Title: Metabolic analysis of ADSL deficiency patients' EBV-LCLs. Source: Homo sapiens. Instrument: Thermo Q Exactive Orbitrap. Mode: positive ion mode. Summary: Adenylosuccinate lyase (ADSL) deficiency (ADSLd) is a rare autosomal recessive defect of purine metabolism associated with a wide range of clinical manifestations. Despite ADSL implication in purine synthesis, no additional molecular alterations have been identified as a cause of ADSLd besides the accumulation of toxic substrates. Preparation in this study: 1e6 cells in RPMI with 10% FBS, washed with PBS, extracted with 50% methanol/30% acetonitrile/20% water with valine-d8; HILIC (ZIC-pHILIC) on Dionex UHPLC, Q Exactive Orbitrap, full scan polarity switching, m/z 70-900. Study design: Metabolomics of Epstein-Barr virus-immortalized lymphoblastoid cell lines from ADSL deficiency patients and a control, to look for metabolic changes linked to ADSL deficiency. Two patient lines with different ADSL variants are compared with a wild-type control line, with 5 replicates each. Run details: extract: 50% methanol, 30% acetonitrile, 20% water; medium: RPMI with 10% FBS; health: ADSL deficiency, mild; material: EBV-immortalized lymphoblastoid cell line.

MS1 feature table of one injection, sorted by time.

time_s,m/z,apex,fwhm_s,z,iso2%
17,98.984,3.1e5,37,-,-
23,140.071,8.5e4,43,-,-
29,235.913,2.1e5,68,-,-
29,167.082,1.4e5,16,-,-
31,102.068,9.8e4,65,-,-
32,139.050,1.5e5,30,-,-
36,103.955,1.5e5,61,-,-
43,167.082,1.2e5,23,-,-
47,141.114,9.3e5,33,-,-
47,164.930,8.6e4,47,-,-
48,233.915,2.3e5,68,-,-
48,101.074,8.5e4,25,-,-
51,139.050,1.5e5,23,-,-
67,147.984,8.8e4,66,-,-
69,167.082,1.3e5,11,-,-
71,212.085,1.6e5,37,-,-
71,212.106,1.2e5,14,-,-
71,342.203,1.1e5,5,-,-
73,339.289,1.3e5,9,-,-
74,812.543,5.8e5,8,1,-
74,629.550,2.3e5,6,-,-
74,577.519,2.2e5,8,-,-
74,876.560,1.9e5,6,-,-
74,212.091,1.9e5,8,-,-
74,810.526,1.1e5,8,-,-
75,880.589,4.8e5,9,-,-
75,627.534,4.6e5,8,1,-
75,576.378,2.6e5,8,-,-
75,510.489,2.1e5,9,-,-
75,592.372,1.8e5,11,-,-
76,762.529,7.5e5,9,1,-
76,460.294,6.8e5,11,-,-
76,504.320,5.9e5,8,-,-
76,488.325,5.2e5,8,-,-
76,532.351,5.1e5,8,1,-
76,764.558,3.5e5,16,-,-
76,817.646,3.3e5,10,-,-
76,416.268,3.3e5,11,-,-
76,620.404,2.1e5,6,-,-
76,89.618,1.5e5,9,-,-
78,778.573,9.3e5,12,1,-
78,536.165,9.2e5,11,1,31
78,804.552,7.9e5,18,-,-
78,824.614,7.0e5,14,1,-
78,716.522,6.8e5,14,1,-
78,742.537,6.0e5,20,1,-
78,740.522,5.7e5,18,1,-
78,830.568,4.9e5,13,-,-
78,738.431,4.0e5,6,-,-
78,841.650,3.7e5,9,-,-
78,722.510,3.7e5,12,1,-
78,548.346,3.6e5,4,-,-
78,882.602,3.4e5,9,-,-
78,815.692,3.1e5,28,-,-
78,730.573,3.1e5,11,-,-
78,866.660,3.1e5,13,-,-
78,90.066,3.0e5,14,-,-
78,728.557,3.0e5,8,-,-
78,854.571,2.9e5,10,-,-
78,798.634,2.7e5,10,-,-
78,86.952,2.7e5,14,-,-
78,684.203,2.5e5,8,-,-
78,84.730,1.7e5,11,-,-
78,84.732,1.7e5,10,-,-
78,664.431,9.9e4,6,-,-
79,606.351,8.5e5,10,1,-
79,862.630,8.5e5,12,-,-
79,650.377,7.4e5,8,1,-
79,820.584,6.8e5,12,1,-
79,858.599,6.6e5,11,1,-
79,760.512,6.4e5,18,-,-
79,694.404,5.3e5,10,1,-
79,856.583,4.6e5,13,1,-
79,87.511,4.5e5,18,-,-
79,818.568,3.7e5,11,-,-
79,87.509,3.5e5,16,-,-
79,444.299,3.4e5,8,-,-
79,89.842,3.1e5,11,-,-
79,87.624,3.0e5,21,-,-
79,336.311,2.6e5,11,-,-
79,425.364,2.6e5,9,-,-
79,81.617,2.0e5,15,-,-
79,89.841,1.9e5,11,-,-
79,90.065,1.6e5,10,-,-
79,90.176,1.2e5,6,-,-
80,818.605,9.4e5,14,1,-
80,692.558,8.7e5,16,-,-
80,84.619,8.5e5,18,-,-
80,822.598,8.4e5,15,1,-
80,87.398,7.6e5,16,-,-
80,81.393,6.6e5,16,-,-
80,518.299,6.5e5,10,-,-
80,791.539,6.5e5,11,-,-
80,502.317,6.4e5,13,1,-
80,562.325,6.3e5,11,1,-
80,700.572,6.1e5,16,-,-
80,413.266,5.9e5,13,-,-
80,590.426,5.7e5,11,-,-
80,778.537,5.3e5,15,1,-
80,634.451,5.0e5,9,-,-
80,702.541,4.4e5,11,-,-
80,81.618,4.3e5,16,-,-
80,84.283,3.9e5,14,-,-
80,422.327,3.2e5,15,-,-
80,78.502,3.0e5,14,-,-
80,496.421,2.8e5,13,-,-
80,81.504,2.8e5,14,-,-
80,736.525,2.7e5,6,-,-
80,846.600,1.5e5,9,-,-
80,81.730,1.4e5,9,-,-
80,644.495,1.4e5,10,-,-
81,81.394,9.2e5,16,-,-
81,772.620,8.4e5,16,1,-
81,305.159,8.1e5,9,-,-
81,690.543,7.9e5,14,1,-
81,488.358,6.2e5,11,-,-
81,184.073,6.0e5,20,-,-
81,811.667,5.7e5,16,-,-
81,526.432,5.6e5,15,-,-
81,190.050,5.4e5,20,-,-
81,84.285,5.0e5,15,-,-
81,864.646,4.8e5,15,-,-
81,742.573,4.5e5,13,-,-
81,81.506,4.4e5,15,-,-
81,417.285,4.4e5,11,-,-
81,468.390,4.3e5,21,-,-
81,614.483,4.1e5,6,-,-
81,78.504,4.1e5,16,-,-
81,512.416,4.0e5,18,-,-
81,380.337,4.0e5,19,-,-
81,576.411,3.8e5,11,-,-
81,702.505,3.7e5,11,-,-
81,474.273,3.3e5,7,-,-
81,403.233,3.3e5,9,-,-
81,658.510,3.0e5,9,-,-
81,190.145,2.8e5,11,-,-
81,87.176,2.7e5,8,-,-
81,556.441,2.7e5,7,-,-
81,540.447,2.6e5,16,-,-
81,389.112,2.4e5,6,-,-
81,708.490,2.3e5,10,-,-
81,570.421,1.5e5,7,-,-
81,831.572,1.4e5,12,-,-
81,848.615,1.3e5,10,-,-
83,728.522,9.4e5,14,1,-
83,458.348,9.0e5,11,-,-
83,692.523,8.5e5,15,1,-
83,770.604,8.4e5,15,1,-
83,767.577,7.9e5,15,-,-
83,546.400,7.4e5,13,1,-
83,185.081,6.3e5,9,-,-
83,327.142,6.1e5,7,-,-
83,322.186,5.1e5,14,-,-
83,393.265,4.9e5,8,-,-
83,464.286,4.7e5,14,-,-
83,98.984,4.5e5,57,-,-
83,712.527,4.4e5,6,-,-
83,84.507,4.2e5,14,-,-
83,805.555,3.8e5,23,-,-
83,370.295,3.8e5,18,-,-
83,532.385,3.6e5,13,-,-
83,570.457,3.6e5,11,-,-
83,78.174,3.3e5,15,-,-
83,803.632,2.9e5,13,-,-
83,688.523,2.6e5,7,-,-
83,400.306,2.5e5,9,-,-
83,82.952,1.4e5,9,-,-
84,502.374,7.5e5,13,1,-
84,664.526,7.3e5,15,1,-
84,731.606,5.4e5,16,-,-
84,863.634,5.3e5,15,-,-
84,407.302,4.1e5,15,-,-
84,693.561,3.6e5,21,-,-
84,826.630,3.3e5,21,-,-
84,78.173,3.0e5,14,-,-
84,842.660,3.0e5,15,-,-
84,690.507,2.5e5,15,-,-
85,754.536,9.4e5,25,1,-
85,267.172,9.2e5,13,-,-
85,482.405,6.2e5,19,-,-
85,689.559,5.7e5,14,-,-
85,672.408,5.5e5,11,-,-
85,764.599,5.3e5,23,-,-
85,650.398,5.0e5,9,-,-
85,628.383,4.9e5,14,2,-
85,428.301,4.8e5,11,-,-
85,444.332,4.3e5,14,-,-
85,476.323,4.2e5,10,-,-
85,620.436,4.1e5,11,-,-
85,421.317,3.7e5,10,-,-
85,311.185,3.3e5,10,-,-
85,449.349,2.9e5,10,-,-
85,752.518,2.7e5,14,-,-
85,678.478,2.4e5,11,-,-
85,406.280,2.2e5,10,-,-
86,243.183,8.1e5,11,-,-
86,387.180,7.5e5,10,-,-
86,584.357,6.4e5,13,2,-
86,562.344,5.8e5,14,2,-
86,606.372,5.1e5,14,2,-
86,282.279,5.0e5,13,-,-
86,277.128,3.9e5,8,-,-
86,738.542,3.5e5,14,-,-
86,306.191,2.8e5,15,-,-
86,360.238,2.7e5,6,-,-
86,308.280,2.4e5,11,-,-
86,205.086,1.9e5,8,-,-
88,540.330,7.1e5,10,-,-
88,415.212,5.4e5,16,-,-
88,378.213,4.7e5,10,-,-
88,358.222,4.4e5,9,-,-
88,380.228,3.7e5,9,-,-
88,392.228,3.6e5,9,-,-
88,316.176,3.6e5,14,-,-
88,195.138,3.5e5,14,-,-
88,346.223,3.1e5,9,-,-
88,239.164,2.8e5,11,-,-
88,300.181,2.8e5,13,-,-
88,123.117,2.4e5,23,-,-
88,729.590,2.4e5,15,-,-
88,285.170,2.2e5,11,-,-
89,318.191,8.9e5,13,-,-
89,209.154,6.1e5,13,-,-
89,334.186,5.7e5,11,-,-
89,482.324,4.9e5,10,-,-
89,192.138,4.6e5,10,-,-
89,255.159,4.5e5,10,-,-
89,496.304,3.7e5,11,-,-
89,101.060,3.5e5,15,-,-
89,376.234,3.4e5,11,-,-
89,288.181,3.3e5,13,-,-
89,332.207,3.3e5,13,-,-
89,239.128,3.1e5,14,-,-
89,225.148,3.1e5,9,-,-
89,323.185,3.1e5,11,-,-
89,141.091,3.0e5,15,-,-
89,364.233,2.9e5,5,-,-
89,253.143,2.8e5,11,-,-
89,237.149,2.2e5,8,-,-
89,269.175,2.2e5,14,-,-
90,316.212,7.0e5,11,-,-
90,357.088,6.6e5,8,-,-
90,564.359,5.9e5,8,-,-
90,508.376,4.1e5,13,-,-
90,272.150,4.1e5,14,-,-
90,260.149,3.9e5,13,-,-
90,518.318,3.8e5,18,2,-
90,253.180,3.4e5,13,-,-
90,121.101,2.8e5,13,-,-
90,438.298,2.4e5,10,-,-
90,183.138,2.4e5,13,-,-
90,207.138,2.2e5,5,-,-
90,652.411,2.1e5,8,-,-
91,123.081,7.6e5,15,-,-
91,520.333,6.7e5,9,-,-
91,274.165,6.4e5,11,-,-
91,262.165,6.1e5,8,-,-
91,211.133,6.0e5,11,-,-
91,267.159,4.9e5,13,-,-
91,198.185,4.8e5,11,-,-
91,266.173,4.7e5,5,-,-
91,224.186,4.3e5,8,-,-
91,466.329,4.0e5,10,-,-
91,97.065,3.7e5,15,-,-
91,181.122,3.6e5,14,-,-
91,608.386,3.6e5,10,-,-
91,320.207,3.5e5,10,-,-
91,436.355,3.5e5,10,-,-
91,302.160,3.0e5,11,-,-
91,214.180,2.9e5,10,-,-
91,540.832,2.9e5,10,-,-
91,283.154,2.7e5,14,-,-
91,269.138,2.7e5,9,-,-
91,241.143,2.7e5,11,-,-
91,474.291,2.7e5,13,-,-
91,179.107,2.6e5,11,-,-
91,242.175,2.6e5,11,-,-
91,223.133,2.5e5,9,-,-
91,339.264,2.4e5,10,-,-
91,286.165,2.4e5,6,-,-
91,213.149,2.3e5,13,-,-
91,276.181,2.3e5,13,-,-
91,118.065,2.2e5,18,-,-
93,476.307,9.3e5,9,-,-
93,371.327,7.4e5,9,-,-
93,434.339,6.6e5,11,-,-
93,336.202,6.1e5,9,-,-
93,153.091,5.5e5,19,-,-
93,480.345,4.8e5,11,-,-
93,169.086,4.6e5,17,-,-
93,200.165,4.1e5,10,-,-
93,399.358,4.1e5,6,-,-
93,227.128,3.9e5,13,-,-
93,111.080,3.9e5,14,-,-
93,324.202,3.8e5,6,-,-
93,192.102,3.7e5,10,-,-
93,171.102,3.6e5,20,-,-
93,276.144,3.6e5,6,-,-
93,227.164,3.3e5,10,-,-
93,165.091,3.1e5,14,-,-
93,251.164,3.0e5,15,-,-
93,348.202,3.0e5,10,-,-
93,229.143,3.0e5,8,-,-
93,115.075,3.0e5,11,-,-
93,139.075,2.9e5,20,-,-
93,125.096,2.7e5,14,-,-
93,246.116,2.7e5,5,-,-
93,193.122,2.7e5,9,-,-
93,139.112,2.6e5,13,-,-
93,169.122,2.5e5,13,-,-
93,109.065,2.4e5,11,-,-
93,260.186,1.9e5,15,-,-
93,107.086,1.9e5,10,-,-
93,127.075,1.9e5,10,-,-
93,248.150,1.7e5,14,-,-
94,186.149,7.7e5,9,-,-
94,278.160,5.8e5,9,-,-
94,297.217,4.9e5,6,-,-
94,180.102,4.8e5,13,-,-
94,292.175,3.7e5,11,-,-
94,400.342,3.7e5,10,-,-
94,428.313,3.6e5,6,-,-
94,516.302,3.5e5,5,-,-
94,137.096,3.3e5,19,-,-
94,197.117,3.2e5,14,-,-
95,109.101,7.7e5,15,-,-
95,171.149,7.1e5,10,-,-
95,193.144,6.5e5,13,-,-
95,155.107,5.8e5,9,-,-
95,230.248,4.9e5,5,-,-
95,212.165,4.5e5,5,-,-
95,230.175,4.1e5,9,-,-
95,151.123,4.0e5,15,-,-
95,304.175,3.4e5,15,-,-
95,272.258,3.2e5,5,-,-
95,173.117,2.7e5,9,-,-
95,123.092,2.2e5,22,-,-
96,122.096,5.7e5,16,-,-
96,256.165,3.0e5,15,-,-
96,249.134,2.3e5,10,-,-
96,228.160,1.8e5,11,-,-
96,773.623,1.5e5,9,-,-
98,158.118,7.4e5,6,-,-
98,167.107,6.8e5,14,-,-
98,283.175,6.5e5,6,-,-
98,167.101,4.8e5,17,-,-
98,218.139,4.2e5,9,-,-
98,313.176,3.5e5,15,-,-
98,258.170,3.3e5,13,-,-
98,164.074,2.9e5,5,-,-
98,201.112,2.6e5,13,-,-
98,95.086,2.6e5,18,-,-
98,791.568,2.2e5,22,-,-
98,199.097,2.1e5,6,-,-
99,231.124,8.7e5,9,-,-
99,192.069,8.0e5,4,-,-
99,152.071,7.6e5,5,-,-
99,228.123,7.4e5,5,-,-
99,184.133,4.9e5,8,-,-
99,198.149,4.4e5,5,-,-
99,142.123,4.1e5,4,-,-
99,225.135,4.0e5,9,-,-
99,202.144,3.9e5,9,-,-
99,234.134,3.8e5,60,-,-
99,257.149,3.7e5,6,-,-
99,261.121,3.6e5,14,-,-
99,144.066,3.1e5,5,-,-
99,200.128,3.1e5,6,-,-
99,216.123,3.1e5,9,-,-
99,219.113,2.9e5,8,-,-
99,318.155,2.0e5,10,-,-
99,125.060,1.3e5,10,-,-
100,139.018,8.9e5,6,-,-
100,194.118,6.1e5,19,-,-
100,328.160,5.3e5,6,-,-
100,174.112,3.6e5,9,-,-
100,158.081,3.6e5,11,-,-
100,156.102,3.2e5,10,-,-
100,72.044,2.9e5,9,-,-
100,167.082,2.7e5,10,-,-
100,246.134,2.6e5,20,-,-
100,212.128,2.6e5,9,-,-
100,206.140,2.3e5,9,-,-
100,155.070,2.0e5,14,-,-
100,146.096,2.0e5,19,-,-
100,214.107,1.9e5,6,-,-
100,203.103,1.8e5,20,-,-
100,173.092,1.8e5,18,-,-
100,215.139,1.7e5,5,-,-
100,154.086,1.6e5,11,-,-
100,217.118,1.6e5,11,-,-
102,189.123,8.9e5,32,-,-
102,213.113,5.6e5,22,-,-
102,102.074,5.5e5,34,-,-
102,196.080,2.9e5,20,-,-
102,229.118,1.9e5,9,-,-
102,775.546,1.5e5,6,-,-
103,212.091,8.8e5,18,-,-
103,128.071,3.2e5,19,-,-
103,244.118,2.5e5,16,-,-
